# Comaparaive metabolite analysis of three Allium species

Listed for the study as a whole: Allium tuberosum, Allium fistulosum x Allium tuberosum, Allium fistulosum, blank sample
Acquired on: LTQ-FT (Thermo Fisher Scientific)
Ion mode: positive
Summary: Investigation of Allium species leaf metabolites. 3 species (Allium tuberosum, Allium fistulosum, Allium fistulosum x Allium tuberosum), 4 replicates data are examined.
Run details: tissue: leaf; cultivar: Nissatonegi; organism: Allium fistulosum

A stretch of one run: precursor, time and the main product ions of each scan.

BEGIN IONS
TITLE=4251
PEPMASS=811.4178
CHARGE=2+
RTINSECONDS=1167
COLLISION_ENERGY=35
665.770 6
666.572 9
680.085 49
681.063 8
722.697 12
727.640 4
736.596 100
737.553 15
788.135 19
788.956 4
793.259 7
794.118 5
801.710 6
1065.534 7
1066.541 6
1164.593 18
1165.582 11
1221.676 6
END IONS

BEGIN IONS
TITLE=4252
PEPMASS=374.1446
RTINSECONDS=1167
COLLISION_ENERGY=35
164.131 27
176.926 8
194.098 30
195.145 100
219.155 10
227.174 8
261.210 11
316.149 9
326.130 10
328.196 19
329.245 18
332.809 15
344.090 24
355.848 56
357.948 70
358.731 8
365.021 14
365.929 15
END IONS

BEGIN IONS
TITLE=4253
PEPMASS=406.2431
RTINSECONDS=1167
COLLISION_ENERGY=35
277.216 19
295.811 22
303.998 44
314.967 20
316.049 25
325.306 100
327.995 31
330.129 23
334.009 31
362.224 36
363.045 28
364.996 29
376.077 22
383.104 72
388.189 73
389.199 63
390.863 78
391.994 40
END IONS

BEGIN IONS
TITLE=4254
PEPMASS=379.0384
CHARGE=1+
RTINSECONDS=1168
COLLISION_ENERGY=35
185.054 2
309.977 32
310.978 100
END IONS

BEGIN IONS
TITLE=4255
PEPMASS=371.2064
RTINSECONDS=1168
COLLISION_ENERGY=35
153.165 3
209.166 42
236.216 3
281.152 3
296.334 3
307.236 2
309.148 3
313.272 3
323.056 5
324.094 4
325.023 63
335.108 3
343.273 3
353.000 26
355.001 100
357.763 3
361.881 3
362.719 2
END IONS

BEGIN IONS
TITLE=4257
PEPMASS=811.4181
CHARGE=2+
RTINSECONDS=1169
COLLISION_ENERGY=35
666.089 14
680.068 47
681.016 11
722.642 10
723.525 5
736.608 100
737.575 20
788.120 16
788.880 4
793.158 5
794.095 5
801.725 7
994.420 5
1065.574 8
1066.536 4
1164.609 16
1165.595 10
1221.581 6
END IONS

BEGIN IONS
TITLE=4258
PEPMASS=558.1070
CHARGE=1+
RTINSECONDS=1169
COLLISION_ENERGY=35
175.068 2
209.062 4
321.110 3
325.997 2
339.003 37
393.150 8
428.994 45
450.149 4
456.221 3
462.225 12
465.666 4
467.993 100
468.899 2
471.476 12
482.983 7
503.101 2
540.082 1
546.853 2
END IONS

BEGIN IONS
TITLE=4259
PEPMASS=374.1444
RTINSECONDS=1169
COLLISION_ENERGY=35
163.982 17
179.228 8
194.241 6
195.093 46
284.150 6
307.225 6
307.935 7
313.979 6
317.163 10
322.286 7
328.119 10
330.204 8
332.759 12
338.236 17
344.246 21
350.972 8
356.327 100
358.121 24
END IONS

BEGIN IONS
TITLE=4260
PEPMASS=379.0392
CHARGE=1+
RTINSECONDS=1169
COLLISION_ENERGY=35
185.169 2
310.016 31
310.987 100
END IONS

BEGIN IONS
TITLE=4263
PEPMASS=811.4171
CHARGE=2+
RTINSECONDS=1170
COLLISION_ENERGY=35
666.045 14
679.854 35
680.527 25
722.648 14
727.687 5
736.591 100
737.502 22
788.056 18
789.016 5
793.442 5
794.128 4
801.683 6
1065.599 8
1066.564 4
1164.545 17
1165.549 11
1221.654 7
1222.709 4
END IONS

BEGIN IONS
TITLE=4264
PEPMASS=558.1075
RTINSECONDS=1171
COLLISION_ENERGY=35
175.018 2
209.030 4
321.057 3
326.068 2
338.983 35
393.144 8
428.942 41
450.078 3
462.213 7
468.069 100
471.528 9
482.919 7
503.204 2
509.135 2
546.046 2
546.818 2
END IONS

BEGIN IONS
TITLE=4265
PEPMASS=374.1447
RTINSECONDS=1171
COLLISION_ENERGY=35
109.146 5
164.081 10
177.031 10
194.145 7
195.052 87
219.926 9
234.900 6
261.173 5
284.265 13
326.245 5
327.898 18
343.751 21
346.057 8
356.087 100
356.901 51
358.144 23
358.959 6
364.779 5
END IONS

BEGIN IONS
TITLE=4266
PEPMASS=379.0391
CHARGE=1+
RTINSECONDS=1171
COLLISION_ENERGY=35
185.081 3
309.990 37
310.975 100
END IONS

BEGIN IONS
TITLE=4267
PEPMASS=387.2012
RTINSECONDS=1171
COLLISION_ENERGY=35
149.177 1
207.236 10
225.092 28
267.139 1
333.255 5
339.020 7
340.033 8
349.953 2
351.018 71
353.916 59
354.919 3
355.971 33
356.783 2
368.901 100
370.270 2
371.146 15
371.911 73
373.021 5
END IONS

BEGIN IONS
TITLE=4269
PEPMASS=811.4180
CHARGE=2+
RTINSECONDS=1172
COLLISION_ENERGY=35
666.065 14
679.804 25
680.542 31
722.659 11
728.606 3
736.633 100
737.549 23
788.104 21
793.312 9
794.143 4
801.733 4
994.532 4
1065.507 8
1066.516 3
1164.584 16
1165.510 10
1221.520 5
1222.557 5
END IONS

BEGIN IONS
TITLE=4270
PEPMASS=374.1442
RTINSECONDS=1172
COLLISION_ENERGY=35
177.136 11
195.157 52
212.174 5
269.194 13
284.128 7
284.859 6
299.962 5
314.055 7
327.946 7
333.083 11
338.337 11
344.157 17
356.066 100
357.028 36
358.060 20
359.104 15
361.068 6
365.753 11
END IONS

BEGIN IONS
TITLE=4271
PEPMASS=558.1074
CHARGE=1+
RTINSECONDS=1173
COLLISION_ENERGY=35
175.092 2
208.943 3
321.124 3
326.046 2
339.055 33
393.007 8
429.097 43
450.110 3
462.201 9
465.729 1
468.034 100
468.915 2
471.436 10
482.965 8
509.279 2
546.832 3
END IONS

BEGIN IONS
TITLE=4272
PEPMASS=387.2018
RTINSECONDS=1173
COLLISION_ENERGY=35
189.207 3
207.019 17
225.028 28
333.198 5
338.922 10
339.937 12
350.370 6
350.977 73
352.919 7
354.029 63
355.237 7
355.925 40
356.899 3
368.863 100
369.976 2
371.067 17
371.916 91
372.682 3
END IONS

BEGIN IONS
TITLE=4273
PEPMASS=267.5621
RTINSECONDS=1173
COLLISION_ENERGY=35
123.167 4
133.175 9
191.170 6
202.011 9
204.051 16
209.195 11
212.272 5
220.934 9
227.084 17
235.037 7
238.997 12
239.954 41
249.031 69
250.051 37
251.015 87
251.944 100
253.039 11
258.232 5
END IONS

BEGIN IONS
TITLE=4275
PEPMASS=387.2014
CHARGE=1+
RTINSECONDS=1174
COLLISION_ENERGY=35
189.060 6
207.071 26
224.865 26
338.985 12
339.954 15
350.979 77
352.991 7
354.026 65
354.998 6
355.930 43
356.906 4
357.910 3
368.843 100
370.237 6
371.133 14
371.903 97
372.816 4
373.658 4
END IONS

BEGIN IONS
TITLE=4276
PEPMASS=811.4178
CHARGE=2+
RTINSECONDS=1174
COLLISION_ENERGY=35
666.068 12
680.084 51
681.078 7
722.682 13
727.709 4
736.595 100
737.515 21
788.148 14
788.947 4
793.179 10
794.083 4
801.675 4
994.455 5
1065.490 7
1066.517 5
1164.577 17
1165.538 10
1221.580 7
END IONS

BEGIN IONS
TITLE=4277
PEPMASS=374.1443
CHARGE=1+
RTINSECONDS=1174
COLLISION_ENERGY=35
164.096 14
177.065 13
178.141 12
195.020 100
220.099 8
269.232 14
314.084 8
326.129 10
330.114 8
344.240 25
355.363 11
356.181 95
357.065 51
358.123 18
359.100 9
359.932 7
361.037 13
365.445 14
END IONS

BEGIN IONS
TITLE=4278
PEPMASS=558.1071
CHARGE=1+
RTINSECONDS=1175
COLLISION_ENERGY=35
174.953 2
209.001 4
321.175 3
339.005 36
393.015 8
429.042 40
450.154 4
456.298 2
462.180 15
465.653 2
468.039 100
483.023 8
503.237 3
513.221 3
539.254 1
540.098 1
546.362 2
547.010 2
END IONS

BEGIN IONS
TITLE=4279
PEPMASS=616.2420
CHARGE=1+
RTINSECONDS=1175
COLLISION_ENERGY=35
526.194 100
END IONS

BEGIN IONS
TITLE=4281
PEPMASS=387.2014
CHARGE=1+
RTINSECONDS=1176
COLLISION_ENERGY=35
123.113 3
161.143 5
189.091 6
207.054 75
224.837 54
339.026 10
339.983 12
350.908 85
353.137 12
354.029 79
355.889 54
357.785 3
368.278 15
369.044 100
370.271 6
371.251 20
371.947 99
372.890 3
END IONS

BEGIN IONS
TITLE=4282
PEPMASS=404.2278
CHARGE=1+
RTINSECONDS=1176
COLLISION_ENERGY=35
176.222 10
177.135 13
180.994 16
241.226 12
289.115 19
315.238 11
329.171 14
337.993 12
343.888 26
348.141 14
349.326 19
361.787 10
374.833 21
376.268 15
383.737 17
386.224 100
387.027 49
388.911 16
END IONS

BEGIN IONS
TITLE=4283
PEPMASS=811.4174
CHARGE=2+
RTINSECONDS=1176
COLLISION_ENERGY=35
666.050 13
679.847 24
680.514 33
722.669 14
736.597 100
737.509 20
787.905 12
788.589 14
793.188 7
794.030 4
801.738 6
994.499 4
1065.480 7
1066.513 5
1164.552 17
1165.597 11
1221.517 6
1222.555 4
END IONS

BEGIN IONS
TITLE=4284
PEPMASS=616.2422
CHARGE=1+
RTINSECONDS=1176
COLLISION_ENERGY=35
526.205 100
END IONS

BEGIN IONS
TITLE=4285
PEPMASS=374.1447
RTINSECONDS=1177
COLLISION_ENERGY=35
164.132 8
177.036 35
195.137 86
207.076 9
218.976 8
219.863 9
269.131 13
314.209 10
326.173 8
328.116 21
332.930 14
339.050 7
343.842 32
356.006 100
356.901 61
358.156 14
359.296 6
360.976 9
END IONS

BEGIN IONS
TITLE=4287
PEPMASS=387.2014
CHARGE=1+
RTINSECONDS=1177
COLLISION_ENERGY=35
189.235 8
207.172 44
224.915 39
339.036 14
340.102 10
346.117 5
351.029 65
351.945 7
352.994 11
353.995 84
355.043 11
356.036 39
368.351 20
369.001 100
370.019 8
371.175 22
371.950 89
372.829 14
END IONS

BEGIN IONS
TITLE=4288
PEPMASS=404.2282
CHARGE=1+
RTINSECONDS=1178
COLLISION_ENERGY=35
207.120 16
225.174 23
299.099 37
303.052 20
315.383 21
323.378 19
338.006 17
341.110 19
343.917 22
362.449 35
365.313 25
372.130 61
379.688 27
381.190 24
385.986 100
386.865 50
387.943 41
388.857 70
END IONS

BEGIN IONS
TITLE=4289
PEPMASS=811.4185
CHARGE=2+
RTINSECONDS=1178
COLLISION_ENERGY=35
665.932 9
666.578 5
679.831 28
680.616 27
722.603 15
736.611 100
737.531 13
788.133 19
788.988 4
793.154 7
793.924 4
801.778 5
1065.474 9
1164.531 19
1165.572 11
1166.545 4
1221.514 6
1222.569 4
END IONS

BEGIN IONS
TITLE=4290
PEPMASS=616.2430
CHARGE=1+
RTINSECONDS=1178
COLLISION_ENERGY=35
526.204 100
END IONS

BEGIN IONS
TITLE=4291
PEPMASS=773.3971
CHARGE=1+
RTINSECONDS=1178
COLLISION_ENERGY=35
287.021 46
347.038 22
419.510 22
421.901 25
467.321 29
503.097 16
555.327 16
562.912 24
574.688 21
586.247 16
611.009 43
619.613 15
683.135 100
692.856 91
724.720 19
726.991 16
729.478 19
757.334 23
END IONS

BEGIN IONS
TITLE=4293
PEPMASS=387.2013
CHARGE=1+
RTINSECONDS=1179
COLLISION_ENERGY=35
147.183 6
149.130 12
161.160 7
189.161 16
207.128 100
225.077 70
339.066 13
339.984 14
349.953 7
350.901 64
353.140 9
354.036 73
355.133 9
356.002 28
367.827 10
368.905 97
371.168 26
371.898 94
END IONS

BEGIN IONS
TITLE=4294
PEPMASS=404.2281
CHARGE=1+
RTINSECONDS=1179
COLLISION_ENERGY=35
177.200 20
207.172 22
225.184 45
243.205 22
312.222 44
315.358 42
330.056 82
358.007 63
359.115 21
368.908 34
375.840 63
376.980 23
381.113 26
386.238 49
387.022 48
388.408 19
389.134 100
395.972 71
END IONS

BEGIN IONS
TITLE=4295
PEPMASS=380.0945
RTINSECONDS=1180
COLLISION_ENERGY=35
130.088 1
175.977 1
177.016 2
188.010 5
234.073 2
251.041 100
287.030 1
305.061 8
311.903 20
361.995 2
END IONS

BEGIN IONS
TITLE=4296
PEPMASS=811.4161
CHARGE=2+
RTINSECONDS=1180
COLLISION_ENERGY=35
665.775 11
666.546 12
680.097 72
681.011 15
722.642 19
728.040 10
736.299 100
736.992 96
787.802 15
788.564 26
793.214 9
794.176 7
801.746 15
1065.498 14
1164.514 24
1165.528 16
1221.586 10
1222.604 8
END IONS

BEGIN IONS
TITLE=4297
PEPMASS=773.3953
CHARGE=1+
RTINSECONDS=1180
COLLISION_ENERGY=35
287.353 24
380.222 17
402.392 21
440.952 17
449.166 20
477.056 33
513.235 18
531.472 14
551.901 25
561.249 20
603.022 36
611.298 48
643.300 13
682.967 58
693.100 100
737.585 14
741.587 37
756.213 19
END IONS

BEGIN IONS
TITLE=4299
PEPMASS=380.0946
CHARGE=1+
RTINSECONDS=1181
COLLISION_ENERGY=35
130.118 1
148.068 1
177.040 2
188.067 5
233.855 3
251.070 100
305.138 9
311.902 10
362.154 2
END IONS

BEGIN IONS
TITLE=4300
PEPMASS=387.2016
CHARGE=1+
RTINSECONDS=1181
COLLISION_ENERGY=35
207.210 5
338.947 24
339.954 19
349.891 4
350.977 91
352.840 12
354.053 99
355.050 9
355.977 44
356.794 7
367.679 4
368.304 7
368.943 96
371.341 33
371.975 100
373.180 6
373.914 4
378.102 4
END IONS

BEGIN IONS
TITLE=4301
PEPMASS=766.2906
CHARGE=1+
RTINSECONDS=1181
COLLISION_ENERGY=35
314.065 22
380.022 49
422.410 56
433.933 51
442.099 36
509.724 55
529.152 24
549.718 43
550.952 27
586.054 23
627.377 50
697.397 100
721.856 66
735.501 25
736.382 22
739.612 79
748.295 82
755.682 31
END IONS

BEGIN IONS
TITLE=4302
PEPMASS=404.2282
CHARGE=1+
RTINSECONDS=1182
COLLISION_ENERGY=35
207.187 30
225.060 68
241.883 10
255.121 9
275.168 15
289.945 7
300.180 7
301.242 10
312.223 9
330.119 100
347.098 8
348.097 12
358.128 82
362.786 8
376.018 59
379.036 8
382.657 11
386.125 63
END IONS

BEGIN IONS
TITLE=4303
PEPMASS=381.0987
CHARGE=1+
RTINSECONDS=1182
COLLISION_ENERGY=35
130.120 1
177.019 3
177.996 1
188.071 3
189.066 4
234.208 2
235.065 1
251.021 54
252.012 100
304.994 3
306.032 11
312.122 2
313.086 5
363.123 3
END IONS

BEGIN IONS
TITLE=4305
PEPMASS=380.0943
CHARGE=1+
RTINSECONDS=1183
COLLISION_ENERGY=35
130.010 2
177.057 2
188.017 4
233.838 4
251.036 100
305.077 8
312.007 2
362.088 2
END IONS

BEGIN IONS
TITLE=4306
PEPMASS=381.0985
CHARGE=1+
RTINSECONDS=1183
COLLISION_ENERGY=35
130.128 2
131.030 1
147.996 1
176.184 1
177.189 3
178.159 1
188.131 4
189.119 5
233.771 2
234.964 3
251.090 55
252.087 100
288.137 1
305.071 3
306.123 10
312.957 2
363.167 2
END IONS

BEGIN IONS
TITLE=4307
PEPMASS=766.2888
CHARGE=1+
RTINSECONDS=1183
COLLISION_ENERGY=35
305.246 65
380.036 51
406.388 25
421.333 32
434.158 100
439.255 22
440.981 38
442.254 23
520.397 17
562.239 24
596.196 29
604.441 32
637.227 18
654.447 21
675.436 26
681.100 17
685.829 51
739.076 50
END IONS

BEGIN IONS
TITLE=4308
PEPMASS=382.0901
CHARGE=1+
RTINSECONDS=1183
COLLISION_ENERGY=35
130.091 2
177.110 1
179.136 1
190.095 5
235.194 1
236.081 2
251.011 13
252.009 17
252.999 100
306.117 2
307.108 9
314.036 3
363.971 2
END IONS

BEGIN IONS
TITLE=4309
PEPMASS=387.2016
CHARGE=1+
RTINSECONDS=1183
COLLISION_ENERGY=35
207.010 2
224.943 1
327.207 2
338.989 10
339.932 10
340.997 2
350.890 62
352.003 2
352.936 9
353.962 69
355.314 12
355.958 38
356.932 6
368.761 71
369.913 4
371.232 17
371.955 100
373.192 5
END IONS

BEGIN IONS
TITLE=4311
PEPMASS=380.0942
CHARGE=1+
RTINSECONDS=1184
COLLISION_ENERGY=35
130.145 1
148.046 1
177.142 3
188.097 4
234.017 3
251.004 100
305.068 9
312.068 1
362.072 2
END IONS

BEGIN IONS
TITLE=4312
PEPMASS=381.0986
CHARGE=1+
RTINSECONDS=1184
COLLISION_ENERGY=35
148.086 1
176.064 1
177.070 3
178.103 1
188.070 5
189.142 4
233.943 2
234.995 3
251.108 62
252.075 100
305.037 3
306.088 10
313.069 2
363.113 2
END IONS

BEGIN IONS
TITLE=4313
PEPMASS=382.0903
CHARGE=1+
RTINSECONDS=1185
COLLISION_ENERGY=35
130.063 2
150.033 1
177.140 1
179.142 1
188.130 1
189.083 1
190.049 5
235.978 3
251.032 14
252.071 23
253.055 100
306.249 3
307.029 8
313.960 2
363.935 2
END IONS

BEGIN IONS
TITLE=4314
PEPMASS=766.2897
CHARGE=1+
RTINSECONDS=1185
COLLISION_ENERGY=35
271.094 5
359.087 18
420.995 5
434.087 100
441.351 6
493.097 5
541.808 6
558.368 5
579.847 4
604.179 18
632.124 5
636.294 12
666.326 5
679.911 7
684.297 14
686.020 17
747.554 11
750.708 12
END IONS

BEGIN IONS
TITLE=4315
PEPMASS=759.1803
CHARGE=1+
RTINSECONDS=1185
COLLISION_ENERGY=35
251.030 18
281.041 1
282.322 2
305.237 1
361.952 1
380.102 100
415.401 1
429.986 1
433.995 2
632.030 2
713.806 1
736.514 1
740.060 2
741.181 1
END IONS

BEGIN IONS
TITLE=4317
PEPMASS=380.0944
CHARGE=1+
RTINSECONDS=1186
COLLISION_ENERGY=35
177.020 3
188.035 5
234.077 2
251.075 100
304.990 9
311.979 1
362.091 2
END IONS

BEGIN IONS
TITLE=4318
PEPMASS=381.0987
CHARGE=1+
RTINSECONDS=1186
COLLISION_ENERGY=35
129.952 2
131.124 1
177.073 2
178.034 2
188.100 4
189.170 4
234.061 2
235.043 2
251.088 54
252.042 100
305.067 2
306.068 11
312.964 2
363.185 3
END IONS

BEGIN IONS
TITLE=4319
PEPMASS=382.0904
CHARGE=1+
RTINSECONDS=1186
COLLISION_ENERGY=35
130.029 2
177.139 2
179.061 2
188.070 1
190.150 5
235.061 2
235.960 2
251.086 17
252.105 31
253.040 100
289.172 1
306.327 4
307.061 9
314.008 1
364.116 2
END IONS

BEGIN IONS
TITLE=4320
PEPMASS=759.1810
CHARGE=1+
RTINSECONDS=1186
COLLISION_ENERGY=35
251.161 11
304.968 4
380.056 100
546.958 1
578.644 1
714.359 1
740.407 1
END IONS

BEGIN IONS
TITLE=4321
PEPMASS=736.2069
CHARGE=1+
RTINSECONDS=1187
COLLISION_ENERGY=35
287.818 21
359.283 40
376.024 21
427.257 35
468.276 24
474.116 100
488.247 32
597.850 24
607.804 56
633.131 36
659.099 34
662.603 21
665.841 46
683.414 54
690.693 35
692.452 23
705.262 43
717.721 60
END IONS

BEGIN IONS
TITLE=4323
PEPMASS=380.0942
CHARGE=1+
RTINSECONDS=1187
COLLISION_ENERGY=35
130.145 1
176.124 1
177.064 3
188.097 5
233.288 1
234.115 3
251.037 100
287.075 1
305.132 9
312.043 2
362.054 2
END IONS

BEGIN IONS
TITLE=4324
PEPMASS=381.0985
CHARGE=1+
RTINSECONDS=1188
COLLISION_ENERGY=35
130.030 2
177.156 3
188.088 4
189.076 5
234.114 3
235.060 2
251.040 57
252.035 100
287.987 1
305.217 3
306.001 12
312.008 1
313.099 2
363.185 2
END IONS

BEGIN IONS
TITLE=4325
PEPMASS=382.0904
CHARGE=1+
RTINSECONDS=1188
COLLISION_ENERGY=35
130.094 2
177.143 1
179.096 1
190.113 4
235.201 1
235.879 2
251.077 12
252.105 14
253.054 100
305.961 1
307.028 9
313.949 3
364.128 2
END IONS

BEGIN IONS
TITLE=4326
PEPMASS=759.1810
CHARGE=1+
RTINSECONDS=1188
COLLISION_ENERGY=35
251.104 16
280.978 4
299.236 1
341.029 2
357.245 2
369.173 1
380.045 100
415.182 1
429.927 2
573.806 1
577.685 1
605.640 1
713.763 2
740.379 3
741.398 5
742.277 1
END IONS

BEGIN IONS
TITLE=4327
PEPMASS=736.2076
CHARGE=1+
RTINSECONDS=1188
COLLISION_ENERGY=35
422.173 17
490.318 23
531.220 15
559.136 15
574.200 49
588.950 15
606.100 14
653.764 26
666.495 25
671.958 14
679.773 100
683.105 14
691.997 15
692.711 17
709.345 26
713.470 14
718.213 70
722.783 31
END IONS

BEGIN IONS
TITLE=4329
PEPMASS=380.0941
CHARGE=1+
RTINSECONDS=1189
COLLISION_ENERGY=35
130.152 2
177.142 2
188.077 6
216.221 1
234.017 2
251.019 100
305.011 9
312.033 2
362.169 2
END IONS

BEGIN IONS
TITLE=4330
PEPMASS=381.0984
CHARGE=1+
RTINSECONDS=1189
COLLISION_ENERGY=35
130.162 2
177.130 2
178.114 2
188.040 4
189.074 3
233.959 2
235.024 2
251.058 64
252.007 100
305.129 3
306.069 13
312.968 4
363.123 2
END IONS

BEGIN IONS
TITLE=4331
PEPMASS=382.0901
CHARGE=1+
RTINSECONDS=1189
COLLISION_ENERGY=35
130.076 2
177.043 2
178.181 1
179.110 1
189.062 1
190.164 5
235.070 1
236.025 4
251.072 18
252.094 26
253.011 100
306.144 3
307.018 7
314.024 3
364.199 2
END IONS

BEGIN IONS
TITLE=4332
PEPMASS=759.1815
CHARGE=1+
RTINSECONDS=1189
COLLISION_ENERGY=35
251.276 6
264.934 6
281.092 23
380.068 100
430.141 8
433.140 11
436.135 7
503.969 12
527.583 6
556.203 5
599.221 6
609.124 6
682.996 10
701.422 7
714.566 10
720.024 4
732.913 6
741.056 10
END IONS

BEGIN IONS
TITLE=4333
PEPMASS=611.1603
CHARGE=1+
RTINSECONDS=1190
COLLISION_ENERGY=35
195.039 6
236.114 3
287.096 26
365.155 3
366.301 6
368.288 2
369.282 5
397.244 23
398.247 55
399.347 7
436.202 4
437.207 5
448.359 34
449.171 100
450.229 9
578.299 15
579.311 3
592.302 3
END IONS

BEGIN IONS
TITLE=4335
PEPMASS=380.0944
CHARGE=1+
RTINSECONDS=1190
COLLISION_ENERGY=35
130.083 2
148.059 1
176.150 1
177.097 2
188.069 5
233.931 2
251.034 100
287.070 1
305.018 10
311.983 5
362.082 2
END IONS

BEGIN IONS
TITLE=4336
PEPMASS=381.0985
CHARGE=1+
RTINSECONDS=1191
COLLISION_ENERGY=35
130.065 2
177.090 3
178.148 1
188.082 4
189.115 5
234.075 3
235.031 4
251.107 61
252.057 100
304.987 2
306.070 11
311.940 2
312.948 6
363.219 2
END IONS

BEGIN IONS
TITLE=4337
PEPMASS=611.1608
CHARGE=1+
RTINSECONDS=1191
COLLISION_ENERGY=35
195.175 5
196.198 2
287.109 33
365.191 2
366.349 4
368.240 2
369.321 3
397.210 15
398.228 35
399.255 4
436.305 2
437.197 3
448.441 25
449.169 100
450.269 5
578.287 12
579.271 3
593.306 2
END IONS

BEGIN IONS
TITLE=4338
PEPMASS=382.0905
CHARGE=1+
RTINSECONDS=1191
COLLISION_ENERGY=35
130.124 2
150.126 1
176.946 2
179.089 2
189.109 1
189.985 5
235.045 1
235.954 3
251.139 14
252.177 18
253.063 100
306.221 2
307.099 9
313.893 7
363.961 2
END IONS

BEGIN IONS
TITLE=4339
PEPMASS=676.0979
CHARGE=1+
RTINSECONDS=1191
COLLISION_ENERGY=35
201.990 2
219.083 9
232.029 1
245.140 2
273.195 2
307.024 5
330.134 2
348.090 100
396.241 2
397.059 10
546.934 1
END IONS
